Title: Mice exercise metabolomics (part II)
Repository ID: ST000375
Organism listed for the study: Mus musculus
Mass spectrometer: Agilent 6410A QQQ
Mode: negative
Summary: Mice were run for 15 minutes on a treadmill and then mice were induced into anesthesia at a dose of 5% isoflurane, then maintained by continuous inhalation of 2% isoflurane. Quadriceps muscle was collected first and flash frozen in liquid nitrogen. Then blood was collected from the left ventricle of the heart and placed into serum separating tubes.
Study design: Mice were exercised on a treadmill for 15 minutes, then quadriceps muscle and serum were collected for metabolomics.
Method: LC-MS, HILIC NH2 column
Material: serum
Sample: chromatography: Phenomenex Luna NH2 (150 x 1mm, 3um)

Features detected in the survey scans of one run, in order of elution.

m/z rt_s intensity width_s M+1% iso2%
173.080 1362 7.0e2 36 - -
337.902 1364 2.1e3 119 - -
403.076 1364 1.3e3 8 - -
257.822 1364 1.3e3 51 - -
155.953 1364 1.1e3 12 - -
249.045 1364 1.1e3 8 - -
475.843 1364 8.9e2 47 - -
249.040 1365 1.7e3 37 - -
338.904 1366 1.4e3 8 - -
255.826 1366 1.2e3 28 - -
195.816 1367 1.5e3 10 - -
208.075 1367 1.1e3 38 - -
221.847 1367 7.4e2 42 - -
487.287 1368 1.5e3 22 - -
297.826 1369 1.9e3 45 - -
157.125 1369 1.5e3 30 - -
198.957 1369 1.4e3 58 - -
503.279 1369 9.7e2 37 - -
331.923 1370 1.1e3 43 - -
156.952 1370 9.6e2 8 - -
261.057 1370 9.6e2 13 - -
176.047 1371 1.5e3 10 - -
293.898 1371 7.8e2 22 - -
299.825 1372 1.1e3 31 - -
121.031 1372 8.4e2 11 - -
476.840 1372 6.9e2 25 - -
162.842 1373 1.6e3 68 - -
156.946 1373 8.4e2 6 - -
439.880 1374 9.2e2 43 - -
143.110 1374 7.6e2 26 - -
370.870 1376 1.1e3 16 - -
160.845 1377 1.4e3 23 - -
155.951 1377 1.3e3 22 - -
116.964 1377 8.1e2 12 - -
294.893 1377 7.5e2 31 - -
338.900 1378 1.8e3 20 - -
196.907 1378 1.6e3 40 - -
325.020 1378 9.6e2 80 - -
211.937 1378 6.9e2 12 - -
290.908 1379 1.0e3 49 - -
212.934 1379 8.5e2 14 - -
115.078 1379 7.9e2 23 - -
487.284 1380 1.2e3 33 - -
442.870 1380 1.0e3 153 - -
365.891 1380 8.5e2 29 - -
195.814 1381 1.6e3 27 - -
880.021 1381 8.7e2 102 - -
197.811 1382 2.0e3 40 - -
176.051 1382 1.6e3 44 - -
366.891 1382 1.5e3 29 25 -
199.807 1382 1.0e3 14 - -
186.976 1382 8.6e2 26 - -
534.806 1383 9.5e2 6 - -
116.966 1384 9.7e2 29 - -
261.061 1385 9.7e2 19 - -
194.943 1386 8.9e2 8 - -
412.830 1386 7.9e2 15 - -
171.141 1386 7.6e2 21 - -
397.867 1387 1.3e3 62 - -
395.870 1387 1.2e3 124 - -
380.907 1387 1.0e3 12 - -
370.873 1387 9.5e2 26 - -
274.885 1388 1.3e3 51 - -
193.057 1388 9.0e2 24 - -
249.044 1390 1.3e3 28 - -
534.811 1390 1.3e3 28 - -
257.928 1391 2.2e3 18 - -
272.887 1391 1.9e3 49 - -
338.897 1391 1.5e3 6 - -
248.977 1391 1.1e3 28 - -
283.268 1392 1.5e3 35 - -
276.936 1392 1.4e3 26 - -
157.127 1392 1.2e3 24 - -
441.874 1392 8.8e2 20 - -
380.911 1393 1.1e3 9 - -
475.846 1393 1.0e3 23 - -
194.909 1393 9.0e2 6 - -
199.808 1394 1.1e3 20 - -
578.818 1394 9.1e2 100 - -
209.939 1396 2.0e3 43 - -
193.061 1396 7.3e2 8 - -
211.934 1396 7.1e2 32 - -
294.895 1396 6.9e2 15 - -
440.875 1397 2.2e3 138 - -
311.913 1398 1.8e3 28 - -
289.915 1398 1.2e3 7 - -
318.890 1398 8.4e2 26 - -
191.025 1398 7.0e2 13 - -
474.846 1399 2.1e3 11 - -
338.899 1399 1.6e3 13 - -
195.816 1399 1.5e3 5 - -
518.852 1399 1.2e3 59 - -
503.283 1399 7.6e2 5 - -
160.847 1400 1.5e3 11 - -
219.849 1400 9.9e2 36 - -
500.840 1400 8.5e2 24 - -
134.899 1400 7.4e2 48 - -
332.919 1401 1.6e3 53 - -
186.975 1401 1.0e3 10 - -
329.924 1401 8.9e2 48 - -
